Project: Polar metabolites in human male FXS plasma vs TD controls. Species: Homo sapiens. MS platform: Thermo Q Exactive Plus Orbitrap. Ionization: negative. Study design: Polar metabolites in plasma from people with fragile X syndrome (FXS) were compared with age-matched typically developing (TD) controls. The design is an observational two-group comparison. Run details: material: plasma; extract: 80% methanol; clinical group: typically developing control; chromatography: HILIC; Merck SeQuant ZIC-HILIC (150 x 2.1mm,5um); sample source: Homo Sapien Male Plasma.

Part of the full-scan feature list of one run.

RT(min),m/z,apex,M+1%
4.82,326.125,5.0e5,-
4.82,306.058,4.8e5,12
4.82,281.036,4.5e5,13
4.82,555.239,1.7e5,-
4.82,167.034,1.4e5,-
4.82,206.082,1.1e5,-
4.82,481.194,1.0e5,31
4.82,303.029,8.4e4,-
4.84,170.091,5.6e5,-
4.84,142.050,3.7e5,-
4.84,381.007,1.9e5,-
4.84,144.066,1.7e5,-
4.84,152.034,1.2e5,-
4.84,192.066,1.2e5,-
4.84,144.029,1.2e5,-
4.84,282.135,1.0e5,20
4.84,173.092,9.2e4,-
4.84,170.081,8.7e4,-
4.84,413.168,7.2e4,-
4.84,541.223,7.0e4,-
4.86,79.956,1.4e5,-
4.86,140.034,1.2e5,-
4.86,197.093,9.6e4,-
4.86,314.576,8.0e4,-
4.87,351.133,1.6e5,19
4.89,216.088,4.0e5,-
4.89,110.024,3.7e5,-
4.89,245.078,3.2e5,6
4.89,204.088,1.7e5,-
4.89,242.104,1.4e5,-
4.89,629.155,1.4e5,-
4.89,201.089,1.1e5,-
4.89,136.014,1.0e5,-
4.89,121.003,9.6e4,-
4.89,108.032,9.4e4,-
4.89,180.066,8.6e4,-
4.89,204.064,8.3e4,-
4.89,327.128,8.3e4,-
4.89,410.158,8.0e4,19
4.89,115.029,7.8e4,-
